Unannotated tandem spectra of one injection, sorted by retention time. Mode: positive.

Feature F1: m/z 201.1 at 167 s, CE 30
52.5/74 55.5/76 60.2/90 60.4/83 60.5/78 62.8/81 62.8/74 62.9/88 62.9/73 65.4/85 65.4/85 68.0/76 70.9/95 74.9/77 80.5/79 88.4/93 102.1/100 162.9/82

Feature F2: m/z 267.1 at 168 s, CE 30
55.7/12 57.3/12 63.3/13 65.5/13 68.2/13 71.1/13 77.4/12 77.8/12 90.3/12 93.6/13 113.8/13 119.1/13 125.6/13 150.4/12 205.4/13 220.7/100 251.8/12 253.8/13

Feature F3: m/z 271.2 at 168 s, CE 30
52.3/36 58.0/33 60.4/36 62.7/33 65.3/47 68.0/40 77.1/37 77.2/39 80.5/40 80.6/41 107.6/40 134.1/36 148.3/37 180.9/39 220.2/40 225.4/100 231.3/46 246.7/33

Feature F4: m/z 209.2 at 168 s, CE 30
50.8/69 52.3/69 65.9/100 66.0/77 75.5/71 77.9/61 89.5/69 102.7/78 106.4/86 119.5/77 134.3/81

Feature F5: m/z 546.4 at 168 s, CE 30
70.8/19 77.7/20 88.3/20 93.1/17 102.1/21 103.1/22 110.2/19 128.0/18 134.7/18 154.2/20 193.3/18 221.0/100 221.0/32 253.0/19 257.2/18 301.5/19 301.5/32 411.5/20

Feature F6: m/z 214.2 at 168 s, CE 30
65.8/87 68.2/88 71.1/87 82.6/100 89.4/83 92.7/78 95.4/80 111.6/94 118.0/80 141.5/95 151.1/87 185.1/80 201.5/80

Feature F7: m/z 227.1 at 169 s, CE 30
62.8/55 65.3/43 65.3/59 70.9/50 73.8/46 73.8/47 73.8/47 76.9/44 77.7/50 82.1/42 84.4/53 102.0/54 107.4/53 155.3/41 169.8/44 173.8/55 199.1/45 224.5/100

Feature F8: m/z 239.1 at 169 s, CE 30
55.6/51 61.1/49 63.4/45 64.9/44 65.9/50 66.0/42 74.7/44 76.1/43 82.3/43 130.2/45 134.2/45 139.0/43 140.8/42 158.3/45 164.6/50 224.5/100

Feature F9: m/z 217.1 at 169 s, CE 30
50.9/78 51.6/76 56.0/72 62.9/78 65.4/100 80.1/81 83.9/80 99.8/97 101.4/80 125.9/91 156.6/85 173.9/93 192.6/94

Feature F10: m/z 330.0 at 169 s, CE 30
52.2/25 54.7/24 56.0/21 62.8/26 62.8/30 68.0/27 68.1/25 70.9/26 143.7/24 146.9/27 158.9/23 181.7/23 222.6/100 266.9/27 291.3/24 301.5/39

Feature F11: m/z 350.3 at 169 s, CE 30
56.6/18 60.5/19 65.4/20 65.4/22 65.8/18 68.1/22 77.2/22 84.5/25 115.3/24 158.8/21 166.7/23 173.9/21 179.9/21 221.2/49 221.2/100 284.9/21 301.5/37

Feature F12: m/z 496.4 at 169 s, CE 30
51.8/32 62.7/32 68.0/41 74.9/32 75.1/35 88.3/39 101.8/33 113.5/38 137.2/33 169.2/35 211.0/39 224.7/100 301.5/43 364.1/35 384.6/39 407.6/37 437.9/35 480.7/39

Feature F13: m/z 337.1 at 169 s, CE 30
50.2/40 53.6/40 62.8/37 68.1/45 74.0/44 97.2/42 97.3/38 104.1/47 122.5/41 189.6/40 223.2/100 224.2/41 241.3/44 257.7/39 267.0/39 276.6/37 301.5/44 316.7/44

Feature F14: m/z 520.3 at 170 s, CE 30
52.6/41 54.6/49 56.0/44 62.8/44 84.2/39 96.3/42 105.4/39 139.0/49 172.2/44 225.5/100 239.2/45 260.5/50 301.5/49 356.2/46 394.9/50 446.5/44

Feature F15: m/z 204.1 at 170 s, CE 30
51.0/80 57.9/78 61.1/93 62.3/83 63.5/84 64.8/96 66.3/85 68.1/99 70.9/97 72.6/83 92.8/89 93.4/94 123.3/90 167.0/100

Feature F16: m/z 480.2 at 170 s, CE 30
62.7/50 62.7/48 65.2/49 65.7/53 66.9/42 80.3/47 93.5/46 97.1/51 105.0/46 108.4/46 119.2/46 136.9/43 225.4/100 231.2/42 279.7/54 301.5/59 402.6/52

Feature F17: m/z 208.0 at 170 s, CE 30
59.8/82 70.3/88 73.8/91 78.3/83 79.2/91 98.1/98 122.2/99 125.4/89 130.8/100 156.2/98

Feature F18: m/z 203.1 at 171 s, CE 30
58.9/68 59.6/71 60.5/69 61.0/65 62.9/72 65.4/100 68.1/82 68.1/70 71.0/86 71.7/70 74.0/77 78.8/76 107.5/78 109.1/88 118.8/74 141.1/93 181.8/95

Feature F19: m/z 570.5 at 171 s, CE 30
50.2/33 57.3/30 62.9/36 65.4/38 65.4/34 68.1/29 71.0/36 84.6/34 84.6/30 131.2/32 222.4/100 222.4/49 275.1/39 301.5/32 444.6/34 464.5/35 507.6/34 518.5/35

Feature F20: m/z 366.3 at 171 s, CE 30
62.4/28 65.4/34 65.4/26 65.5/33 67.3/28 71.0/35 74.1/35 76.7/32 80.1/28 84.5/34 107.6/32 135.2/29 173.9/32 177.6/33 223.5/100 280.8/32 301.5/44

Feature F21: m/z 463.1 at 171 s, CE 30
50.1/16 59.3/16 66.1/17 68.8/17 71.5/16 74.8/19 75.8/16 127.4/16 135.9/16 154.6/16 191.2/16 221.4/20 221.5/100 221.5/17 225.1/21 301.5/31 442.5/19 453.3/19

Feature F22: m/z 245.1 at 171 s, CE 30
50.9/25 55.6/24 57.1/23 61.0/28 62.9/26 63.7/24 65.5/30 74.1/26 81.2/26 88.5/27 91.4/24 97.4/26 133.4/26 139.9/23 145.3/27 197.0/26 222.3/100

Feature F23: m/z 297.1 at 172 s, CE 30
50.5/44 63.4/55 68.6/68 71.5/52 73.8/48 74.8/48 75.8/54 87.5/49 118.0/50 174.7/49 212.3/65 220.5/52 223.3/100 223.3/86 224.7/44

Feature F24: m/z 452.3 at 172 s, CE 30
60.3/42 64.0/38 65.9/37 77.3/37 118.8/40 122.1/35 129.4/40 164.7/44 197.5/37 224.9/100 225.5/35 417.4/42

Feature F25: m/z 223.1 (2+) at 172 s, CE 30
62.7/70 62.8/63 65.4/55 68.0/72 68.0/56 70.9/86 73.9/63 77.1/57 77.2/58 92.4/57 111.0/56 118.3/57 225.6/64 225.6/100 244.1/57 353.5/58 354.2/56 365.0/58

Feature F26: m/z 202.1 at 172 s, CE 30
50.0/69 59.2/81 65.4/68 65.4/98 68.1/91 68.1/89 74.0/94 81.9/80 92.6/81 96.9/75 101.2/88 102.1/100 119.5/85 130.9/76 142.3/72 154.4/72

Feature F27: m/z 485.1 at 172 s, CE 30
68.6/23 68.7/24 68.7/26 69.7/24 81.3/31 134.4/23 151.5/23 194.3/23 221.3/53 221.3/100 232.1/23 256.3/23 301.5/41 305.5/23 306.2/24 306.7/23 348.7/26 405.8/24

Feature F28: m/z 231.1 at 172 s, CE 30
63.0/38 65.4/39 65.4/44 68.1/35 71.0/39 74.1/47 76.9/40 79.6/39 90.5/38 102.5/37 126.2/47 136.3/36 151.8/36 166.7/36 187.2/36 222.9/100 225.4/42 228.6/38

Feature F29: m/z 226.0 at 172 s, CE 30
50.6/71 51.8/80 62.7/90 62.7/92 62.7/100 68.0/77 70.8/79 70.8/81 92.5/82 100.2/83 103.5/85 121.5/89 134.3/73 142.2/76 181.6/87 192.2/73 206.5/71 213.2/73

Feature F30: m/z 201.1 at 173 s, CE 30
52.0/64 57.3/71 62.5/66 62.9/71 65.3/100 67.7/72 84.4/81 91.0/70 118.7/71 127.1/72 157.7/71 162.4/70

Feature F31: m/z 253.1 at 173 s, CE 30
62.8/50 62.8/62 63.0/53 78.8/51 80.6/51 85.9/49 90.5/54 102.1/70 121.9/53 136.5/51 150.9/54 158.4/55 160.0/49 172.1/56 174.6/57 225.3/100 226.6/67 226.6/51

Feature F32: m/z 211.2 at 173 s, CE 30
51.5/94 51.6/78 60.3/80 63.6/97 65.2/83 65.2/85 71.0/94 77.2/93 92.5/82 94.9/88 102.4/87 104.9/84 107.4/81 162.2/89 180.3/87 187.6/100

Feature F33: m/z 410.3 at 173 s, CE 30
55.3/26 57.2/27 58.7/32 66.0/31 68.7/26 73.7/26 85.1/26 91.9/28 93.1/29 103.1/27 108.6/29 145.8/26 174.7/32 176.8/30 217.5/28 221.9/62 221.9/100 301.5/37

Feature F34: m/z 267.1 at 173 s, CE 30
54.8/42 62.8/34 64.0/42 65.3/32 65.3/34 67.1/33 74.0/41 77.3/34 83.3/39 102.6/38 105.6/40 106.5/39 147.7/37 156.6/36 195.0/34 224.8/100

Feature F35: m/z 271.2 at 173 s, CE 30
65.1/74 67.9/65 77.1/67 83.0/58 85.5/64 92.7/63 97.2/71 102.0/57 102.1/63 102.1/56 107.3/58 113.8/60 130.3/56 199.5/59 225.4/100 225.4/62 239.8/57 266.7/58

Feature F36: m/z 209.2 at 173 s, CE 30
51.5/77 53.2/80 65.9/79 69.3/76 71.5/97 74.7/83 102.1/100 108.1/75 110.6/78 127.6/87 134.2/91 172.5/81

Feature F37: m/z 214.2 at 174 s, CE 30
57.5/73 62.1/80 62.8/79 62.8/71 62.8/76 62.9/81 62.9/85 63.9/85 65.4/79 68.1/91 68.1/100 77.2/88 77.3/83 80.7/82 81.4/75 84.5/76 107.2/82 112.7/79

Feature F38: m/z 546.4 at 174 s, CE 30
54.3/21 64.4/20 65.4/21 65.4/24 70.9/23 73.9/20 73.9/23 119.0/20 147.5/22 192.7/24 221.8/100 224.4/20 229.0/21 248.2/20 301.5/37 306.8/23 327.2/24 331.1/27

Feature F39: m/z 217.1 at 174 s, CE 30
52.7/92 60.7/73 62.8/96 63.2/84 91.1/100 94.3/84 106.8/78

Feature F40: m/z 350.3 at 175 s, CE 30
51.8/21 62.9/21 62.9/24 68.1/25 71.0/23 81.7/31 88.5/23 92.9/21 145.2/22 175.7/22 192.4/21 194.3/22 194.4/25 222.8/100 241.4/24 301.5/28 312.9/23 328.8/23

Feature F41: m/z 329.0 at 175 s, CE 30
55.3/22 62.9/25 65.5/23 68.2/26 71.0/25 76.7/22 90.9/21 93.0/22 95.9/31 113.6/22 116.7/23 134.0/27 144.3/23 158.6/23 221.2/40 221.2/100 250.5/23 301.5/42

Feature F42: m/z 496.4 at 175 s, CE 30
54.1/38 54.4/38 62.8/44 62.8/38 65.3/45 65.4/39 68.0/48 80.7/43 85.7/44 113.9/38 133.3/41 144.3/38 154.5/44 156.4/38 166.9/44 189.8/42 224.5/100 265.2/38

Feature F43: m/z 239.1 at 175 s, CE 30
51.8/62 56.5/54 66.0/56 71.7/63 75.2/57 81.6/63 85.7/66 91.9/54 98.2/57 106.7/60 110.3/55 128.0/69 156.8/60 168.0/54 224.4/59 224.5/68 224.5/100 226.3/67

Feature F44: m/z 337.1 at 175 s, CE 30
50.7/27 56.6/29 56.8/28 68.1/39 84.4/34 96.7/33 103.1/32 112.4/29 116.2/29 144.6/36 148.5/31 193.9/34 203.2/32 204.5/31 223.8/100 277.5/37 301.5/36 303.6/34

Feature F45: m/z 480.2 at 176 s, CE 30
56.1/37 60.2/42 65.1/42 65.1/45 65.1/37 67.8/46 70.6/40 80.3/43 106.9/41 117.6/37 118.2/38 166.9/53 169.0/38 225.5/100 229.3/43 247.3/39 395.6/38 478.5/39

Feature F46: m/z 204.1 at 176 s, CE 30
70.6/84 70.6/100 70.6/68 81.7/75 86.3/74 87.1/65 101.7/69 101.7/70 107.4/68 113.8/66 114.4/81 133.8/66 136.2/71 139.4/70

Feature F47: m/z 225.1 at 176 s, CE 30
51.6/14 51.8/16 52.2/15 53.7/16 54.1/17 67.6/16 76.3/17 80.0/19 124.6/19 146.5/20 150.3/17 150.8/15 166.1/17 193.9/17 221.5/100

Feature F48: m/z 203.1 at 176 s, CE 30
50.9/94 51.0/89 58.0/90 62.8/92 65.2/86 65.3/87 67.5/72 97.2/86 159.7/96 195.8/100

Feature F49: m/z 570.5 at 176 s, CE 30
60.6/17 65.5/19 68.1/21 73.8/22 74.5/19 77.3/18 86.4/18 97.3/19 107.6/19 147.4/19 153.5/19 207.1/19 210.5/20 219.5/19 221.5/100 301.5/35 371.2/21 401.4/18

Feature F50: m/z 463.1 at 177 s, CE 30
68.1/24 74.0/26 74.5/18 75.0/20 77.3/18 84.6/21 103.7/22 111.6/19 156.6/20 183.4/22 222.4/100 229.9/21 301.5/23 337.9/21

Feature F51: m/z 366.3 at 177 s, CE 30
55.5/31 56.0/29 63.5/41 68.0/38 68.1/39 70.9/35 73.9/44 74.0/41 81.7/32 92.7/33 109.9/38 137.3/46 188.1/34 223.5/100 292.6/36 301.5/38 357.9/38

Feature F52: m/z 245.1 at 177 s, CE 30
62.8/27 62.8/22 65.4/23 65.4/17 68.1/23 68.2/19 70.0/22 70.9/28 77.3/20 78.5/19 80.7/20 93.0/20 102.2/18 112.7/19 119.2/20 126.4/20 157.0/19 222.3/100

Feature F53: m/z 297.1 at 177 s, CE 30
52.6/68 61.8/100 62.7/80 65.3/87 65.3/85 77.0/81 83.7/85 100.3/81 119.0/96 119.4/93 161.4/97 171.3/86 188.0/74 263.4/84 273.8/88

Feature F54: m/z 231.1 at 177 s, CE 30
58.1/16 60.3/19 63.0/19 64.1/18 65.4/13 65.4/22 65.4/17 71.0/22 80.8/17 88.6/17 110.5/17 133.9/20 134.6/17 135.3/17 135.6/18 138.4/18 142.6/18 221.5/100

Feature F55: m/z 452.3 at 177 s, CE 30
53.3/27 54.8/26 58.6/26 62.8/34 66.9/30 67.4/26 68.2/30 74.1/31 77.3/27 77.3/28 88.4/29 88.5/30 115.9/29 221.3/76 221.3/100 301.5/63 338.2/30

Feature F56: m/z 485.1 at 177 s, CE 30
52.1/13 55.3/13 56.7/13 60.5/13 62.8/15 72.8/14 91.2/15 94.6/14 102.1/14 108.5/13 113.2/15 170.3/14 214.1/14 221.1/100 241.0/14 245.2/13 301.5/29 420.9/18

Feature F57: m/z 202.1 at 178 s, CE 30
55.2/66 58.6/69 60.9/75 63.4/76 63.4/100 67.0/72 68.9/72 81.2/87 87.8/84 121.7/73 147.3/83 157.5/73 167.8/95 185.7/84 199.2/81

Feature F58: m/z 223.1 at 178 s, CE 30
51.4/15 54.6/15 58.1/17 64.2/16 65.6/15 74.0/18 77.4/16 84.4/21 90.1/21 91.1/19 97.1/16 97.2/18 107.5/15 115.3/17 118.0/16 139.1/16 159.7/15 221.1/100

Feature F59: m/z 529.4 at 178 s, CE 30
62.9/44 64.0/35 64.1/31 73.8/40 110.0/36 125.3/33 146.0/37 194.0/35 197.7/40 225.1/100 340.3/36 424.3/38 517.9/37

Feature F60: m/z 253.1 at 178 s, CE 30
50.3/21 65.5/27 68.2/20 75.8/19 77.2/22 77.3/21 77.5/18 78.6/21 98.2/22 114.2/19 149.9/20 190.3/22 194.0/21 218.7/21 220.7/100 220.7/85

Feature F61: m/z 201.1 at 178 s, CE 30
59.1/69 65.4/80 65.4/90 68.1/88 68.1/98 71.0/100 76.8/79 77.9/68 138.6/83 139.9/77 201.4/81

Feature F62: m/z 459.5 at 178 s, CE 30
56.5/49 57.0/54 59.0/52 62.8/53 62.8/54 62.8/47 65.2/47 68.0/55 68.0/53 73.9/48 81.4/49 102.4/51 102.5/48 164.6/53 206.5/52 225.3/100 301.5/51 442.4/52

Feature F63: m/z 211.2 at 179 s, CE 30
50.8/70 56.8/85 58.4/75 68.6/79 71.6/77 71.7/70 74.5/76 79.0/71 82.5/74 84.9/76 85.0/88 109.2/75 122.0/78 150.2/100 152.6/79 153.5/80 153.7/74 181.9/75

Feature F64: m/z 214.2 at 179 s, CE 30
51.5/77 72.4/85 77.3/89 83.6/78 85.8/80 91.6/75 92.7/100 102.1/72 119.8/68 124.9/90 134.4/99 161.0/98 174.4/87

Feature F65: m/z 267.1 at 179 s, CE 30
54.8/37 62.8/37 62.8/39 66.9/43 68.1/44 70.9/40 73.9/35 74.0/36 75.2/35 88.8/35 90.4/36 102.1/38 120.1/36 125.6/35 140.4/35 204.6/43 219.3/36 224.8/100

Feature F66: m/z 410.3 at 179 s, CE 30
50.1/35 51.2/34 56.9/32 59.4/36 62.6/41 62.7/36 65.4/38 67.0/35 67.9/37 97.1/44 109.2/34 146.6/34 163.0/39 192.9/34 258.2/41 301.5/100 384.3/43 384.9/36

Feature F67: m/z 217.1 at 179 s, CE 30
56.5/78 62.6/71 63.3/70 65.3/69 65.5/77 68.0/100 68.2/77 80.6/73 88.3/78 92.7/74

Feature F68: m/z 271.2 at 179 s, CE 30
54.1/41 59.2/38 62.8/38 65.4/40 67.1/40 68.1/60 70.9/44 70.9/38 74.0/40 85.9/37 100.8/50 113.1/48 114.0/45 122.9/38 163.5/51 222.4/100 222.4/63 248.7/39

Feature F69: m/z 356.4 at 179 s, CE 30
53.0/24 59.2/29 59.8/24 63.4/24 81.7/29 87.1/24 88.4/27 98.6/25 100.0/24 104.3/24 113.4/25 124.4/27 143.5/25 222.5/100 222.5/46 224.4/31 264.1/25 349.2/28

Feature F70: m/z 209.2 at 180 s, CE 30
50.7/66 51.8/72 52.2/70 55.6/92 63.3/100 69.5/80 93.8/94 95.7/79 139.6/76

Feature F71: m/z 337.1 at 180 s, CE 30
58.9/22 65.0/25 65.5/22 86.3/22 86.3/22 88.4/21 102.7/22 127.8/22 142.8/22 170.2/22 182.6/21 202.7/24 218.8/23 222.6/100 236.5/21 238.3/24 277.3/22 301.5/36

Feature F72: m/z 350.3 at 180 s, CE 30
65.3/24 65.4/22 65.4/22 68.1/24 74.0/23 80.7/24 88.4/22 94.5/23 96.2/22 102.1/26 120.4/21 166.0/25 175.5/22 178.4/22 222.8/100 296.9/27 301.5/39 316.6/24

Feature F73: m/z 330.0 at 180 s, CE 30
51.9/12 53.8/13 58.0/15 61.5/14 63.0/13 65.4/14 68.1/16 68.2/16 72.5/14 102.3/14 152.6/14 176.0/14 180.6/14 185.3/14 221.2/100 231.0/16 301.5/25

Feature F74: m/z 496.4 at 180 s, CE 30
54.1/42 62.7/41 62.8/47 65.3/44 68.1/52 73.9/46 94.3/41 113.3/40 122.6/42 122.6/42 133.3/41 136.7/42 150.0/45 150.5/41 159.2/49 197.0/40 224.9/100 262.1/41

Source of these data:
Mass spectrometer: Thermo Q Exactive HF-X Orbitrap
Study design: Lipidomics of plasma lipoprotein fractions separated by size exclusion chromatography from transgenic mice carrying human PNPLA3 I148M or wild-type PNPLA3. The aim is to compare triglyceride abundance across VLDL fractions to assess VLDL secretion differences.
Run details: run type: pooled QC; method: reversed phase C30, polarity switching; sec fraction: QC Pool; chromatography: Reversed phase; Thermo Accucore C30 (150 x 2.1 mm, 2.6 µm); material: Blood (plasma)
Data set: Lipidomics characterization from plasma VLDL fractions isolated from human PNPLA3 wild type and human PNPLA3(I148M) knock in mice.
